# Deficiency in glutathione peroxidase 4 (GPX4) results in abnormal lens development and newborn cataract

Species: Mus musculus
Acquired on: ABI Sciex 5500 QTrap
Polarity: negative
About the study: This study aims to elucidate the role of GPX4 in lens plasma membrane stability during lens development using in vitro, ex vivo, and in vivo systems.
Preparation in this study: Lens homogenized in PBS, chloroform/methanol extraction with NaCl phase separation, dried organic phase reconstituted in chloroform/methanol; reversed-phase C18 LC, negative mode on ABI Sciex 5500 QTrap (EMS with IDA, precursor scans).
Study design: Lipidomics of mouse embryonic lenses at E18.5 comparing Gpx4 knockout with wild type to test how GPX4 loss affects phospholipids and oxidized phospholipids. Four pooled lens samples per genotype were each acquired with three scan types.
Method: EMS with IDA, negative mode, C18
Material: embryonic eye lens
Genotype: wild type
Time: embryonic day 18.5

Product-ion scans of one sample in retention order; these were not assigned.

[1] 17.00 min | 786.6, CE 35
strong (>30%): 416.6 434.7 699.2
medium (5-30%): 152.3 280.6 282.6 308.8 418.7 436.7
weak (<5%): 150.4

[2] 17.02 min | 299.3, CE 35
strong (>30%): 154.2 196.4 238.3 252.3
medium (5-30%): 180.3 186.7 206.2 208.3 224.2 278.3

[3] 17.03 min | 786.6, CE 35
strong (>30%): 280.6 416.6 434.7 699.2
medium (5-30%): 152.3 418.9 436.6 786.3
weak (<5%): 414.6 418.0

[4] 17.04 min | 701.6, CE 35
strong (>30%): 280.6 281.7 282.6 418.6 435.7 436.8
medium (5-30%): 283.6 409.7 462.7 468.1

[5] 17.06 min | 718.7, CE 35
strong (>30%): 322.7 328.5 350.5 366.6 394.6 404.4 424.2 470.8 502.6 698.6

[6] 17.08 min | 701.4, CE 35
strong (>30%): 280.7 282.7 418.6 436.6 701.2
medium (5-30%): 152.4 323.4 374.6 408.4 435.7

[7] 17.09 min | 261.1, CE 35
strong (>30%): 112.3 132.4 156.3 240.4 242.2
medium (5-30%): 154.2 196.4 212.3 220.8 261.4

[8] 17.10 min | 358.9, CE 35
strong (>30%): 254.3 318.4 338.4
medium (5-30%): 116.3 190.4 274.4 298.2 300.2 320.2 340.3

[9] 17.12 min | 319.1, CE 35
strong (>30%): 278.3 298.1
medium (5-30%): 299.3 300.3
weak (<5%): 194.4 214.4 230.5 234.3 276.3 280.2

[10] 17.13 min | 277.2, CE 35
strong (>30%): 116.3 192.3 216.6 234.4 256.4
medium (5-30%): 160.6 176.3 208.5 212.4 236.3

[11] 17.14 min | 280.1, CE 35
strong (>30%): 237.2 259.4
medium (5-30%): 119.3 130.4 167.4 174.9 175.5 176.1 217.0 261.1

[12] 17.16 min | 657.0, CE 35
strong (>30%): 334.4 340.7 354.1 360.4 361.7 364.5 384.4 408.4 428.6 492.5

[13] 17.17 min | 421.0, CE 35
strong (>30%): 360.3 400.3 402.3
medium (5-30%): 164.5 226.8 300.2 340.4 356.3 380.3 382.3

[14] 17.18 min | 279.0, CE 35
strong (>30%): 236.4
medium (5-30%): 150.3 150.9 170.6 174.2 208.4 216.3 258.3 260.3 279.1

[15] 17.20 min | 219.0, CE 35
strong (>30%): 154.3 172.4 198.4
medium (5-30%): 156.3 158.2 171.3 178.2
weak (<5%): 136.6 155.1 200.5

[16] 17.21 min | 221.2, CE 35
strong (>30%): 154.3 156.7 200.3
medium (5-30%): 156.1 160.4 174.2 176.5 178.3 180.3 202.3

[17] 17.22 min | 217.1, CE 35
strong (>30%): 152.4 154.4 156.2 196.4
medium (5-30%): 132.4 138.2 176.3 178.2 198.3 217.1

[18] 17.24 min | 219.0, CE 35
strong (>30%): 154.4 172.5 198.4
medium (5-30%): 156.3 158.5
weak (<5%): 114.4 134.1 171.4 173.4 200.3

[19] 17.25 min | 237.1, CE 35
strong (>30%): 216.3
medium (5-30%): 218.2
weak (<5%): 152.6 198.2

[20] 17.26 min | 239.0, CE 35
strong (>30%): 218.2
medium (5-30%): 194.7 219.0 220.3
weak (<5%): 150.3 175.1 221.0

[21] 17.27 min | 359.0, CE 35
strong (>30%): 254.4 274.3 298.4 318.5 338.4
medium (5-30%): 186.7 214.4 224.5 234.4 294.2

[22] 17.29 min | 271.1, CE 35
strong (>30%): 118.6 182.8 186.4 188.4 206.4 208.5 210.5 226.4 230.2 250.6

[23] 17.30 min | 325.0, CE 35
strong (>30%): 220.3 264.6 284.3 304.5
medium (5-30%): 192.5 240.5 244.7 256.5 278.4 306.2

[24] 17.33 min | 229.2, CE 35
strong (>30%): 142.5 180.5 184.4 188.6 208.2
medium (5-30%): 120.3 144.3 164.3 166.6 168.5

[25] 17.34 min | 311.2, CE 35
strong (>30%): 274.3 292.3
medium (5-30%): 152.4 178.2 204.3 222.4 226.1 250.3 290.5 311.5

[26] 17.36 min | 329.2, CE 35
strong (>30%): 184.1 264.7 288.4 308.5
medium (5-30%): 128.4 180.5 200.3 214.6 232.3 282.7

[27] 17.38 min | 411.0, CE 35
strong (>30%): 306.5 310.5 346.4 350.5 370.4 390.4 392.4
medium (5-30%): 302.4 314.2 324.3

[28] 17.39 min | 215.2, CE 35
strong (>30%): 154.3 156.6 194.3 196.5
medium (5-30%): 136.2 152.2 155.4 166.3 170.2 174.4

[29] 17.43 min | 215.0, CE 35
strong (>30%): 152.3 154.3 154.8 194.3
medium (5-30%): 126.4 155.5 156.4 157.1
weak (<5%): 150.2

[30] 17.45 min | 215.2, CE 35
strong (>30%): 152.4 154.3 155.4 156.2 166.3 194.4 196.2
medium (5-30%): 156.8 170.5 199.2

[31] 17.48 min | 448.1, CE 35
strong (>30%): 130.4 171.5 230.9 255.7 303.5 327.3 347.3 383.3 407.5 427.4

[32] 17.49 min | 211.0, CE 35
strong (>30%): 166.4 170.3 211.1
medium (5-30%): 104.2 116.1 146.1 154.2 162.3 172.2 190.4

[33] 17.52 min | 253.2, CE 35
strong (>30%): 116.4 155.2 224.4 232.3
medium (5-30%): 140.4 160.4 192.4 204.4 212.5 253.5

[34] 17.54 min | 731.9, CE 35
strong (>30%): 344.5 383.5 390.4 409.4 427.6 428.5 587.9 656.7 712.0 731.9

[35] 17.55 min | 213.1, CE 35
strong (>30%): 124.8 168.3 192.2 197.4
medium (5-30%): 118.1 132.3 164.5 169.2 172.1 173.0

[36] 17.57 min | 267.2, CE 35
strong (>30%): 118.1 150.4 178.2 198.5 202.6 226.5 246.3
medium (5-30%): 116.0 154.4 176.0

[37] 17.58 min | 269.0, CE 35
strong (>30%): 188.6 220.5 228.3 248.3 269.4
medium (5-30%): 164.2 182.5 184.3 208.4 239.7

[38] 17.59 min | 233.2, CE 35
strong (>30%): 214.2
medium (5-30%): 110.1 132.3 134.3 168.2 186.4 188.6 204.2 212.3 215.4

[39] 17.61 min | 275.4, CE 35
strong (>30%): 102.2 172.2 190.2 194.6 210.4 214.5 231.5 232.3 254.3 275.4

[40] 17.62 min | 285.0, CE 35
strong (>30%): 132.4 160.1 180.4 216.4 220.4 244.4 264.3
medium (5-30%): 178.3 204.5 256.6

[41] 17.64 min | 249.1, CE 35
strong (>30%): 110.2 164.6 208.4 228.1 249.3
medium (5-30%): 116.4 136.3 146.4 160.1 191.7

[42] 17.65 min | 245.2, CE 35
strong (>30%): 180.4 204.5 216.4 224.3
medium (5-30%): 136.4 164.2 176.6 178.3 198.5 200.3

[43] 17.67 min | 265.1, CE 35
strong (>30%): 109.4 180.4 204.4 244.6
medium (5-30%): 110.6 172.5 196.5 220.7 224.6 236.5

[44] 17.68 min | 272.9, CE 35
strong (>30%): 170.5 180.9 204.5 228.2 232.3 252.4
medium (5-30%): 142.4 188.4 208.4 209.0

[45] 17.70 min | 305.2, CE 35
strong (>30%): 154.4 174.3 180.4 220.4 244.4 264.3 284.3
medium (5-30%): 130.2 192.4 305.4

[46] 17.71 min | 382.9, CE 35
strong (>30%): 298.3 302.5 322.4 342.4 362.5
medium (5-30%): 206.4 214.4 232.3 238.3 364.7

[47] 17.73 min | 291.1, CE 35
strong (>30%): 180.4 186.5 204.3 206.3 206.8 226.5 228.3 230.2 250.2 270.3

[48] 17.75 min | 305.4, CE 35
strong (>30%): 132.2 154.4 305.3
medium (5-30%): 156.7 159.3 178.4 216.3 220.5 240.7 244.5

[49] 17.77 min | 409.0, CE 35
strong (>30%): 304.3 312.4 328.4 348.4 368.3 388.5
medium (5-30%): 171.3 276.3 294.2 308.4

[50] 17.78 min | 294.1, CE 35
strong (>30%): 275.3
medium (5-30%): 146.8 165.6 207.3 228.7 233.1 265.6 276.6
weak (<5%): 120.3 273.3

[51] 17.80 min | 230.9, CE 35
strong (>30%): 132.2 210.3
medium (5-30%): 132.8 146.9 168.6 170.5 182.4 184.4 190.4 231.2

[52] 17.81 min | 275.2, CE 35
strong (>30%): 120.0 126.1 148.8 170.5 194.4 210.2 226.4 232.0 234.4 254.3

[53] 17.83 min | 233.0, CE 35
strong (>30%): 134.1 214.3
medium (5-30%): 132.3 166.3 186.3 192.1 215.0
weak (<5%): 135.1 196.3 204.1

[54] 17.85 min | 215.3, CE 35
strong (>30%): 155.4 156.4
medium (5-30%): 148.3 154.3 194.6
weak (<5%): 195.1 196.9

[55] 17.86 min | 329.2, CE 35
strong (>30%): 204.3 288.4 308.4 329.4
medium (5-30%): 112.2 116.4 174.5 240.2 268.3 282.5

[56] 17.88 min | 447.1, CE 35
strong (>30%): 213.4 318.3 322.4 338.5 342.4 366.5 386.4 406.3 426.4 428.4

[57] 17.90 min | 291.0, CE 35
strong (>30%): 186.4 206.5 270.4
medium (5-30%): 116.4 166.3 202.5 208.4 222.4 234.2 250.2

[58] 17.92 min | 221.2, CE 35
strong (>30%): 154.4 156.3 174.3 200.4
medium (5-30%): 112.3 172.6 176.4 180.4 192.4 221.3

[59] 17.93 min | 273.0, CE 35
strong (>30%): 165.1 166.4 168.4 170.3 171.2 186.4 188.4 232.3 252.4
medium (5-30%): 138.3

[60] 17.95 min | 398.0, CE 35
strong (>30%): 224.4 317.5 337.4 357.4 377.4
medium (5-30%): 261.2 293.1 297.2 349.6 379.3

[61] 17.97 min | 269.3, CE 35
strong (>30%): 164.3 188.4 204.3 248.4
medium (5-30%): 153.0 160.4 182.8 220.1 228.6 250.6

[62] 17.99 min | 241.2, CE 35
strong (>30%): 116.3 132.3 154.3 158.3 172.3 196.4 220.4
medium (5-30%): 150.2 156.3 182.1

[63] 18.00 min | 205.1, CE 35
strong (>30%): 116.3 120.2 164.1 184.3
medium (5-30%): 108.7 140.3 154.5 156.1 160.4 205.3
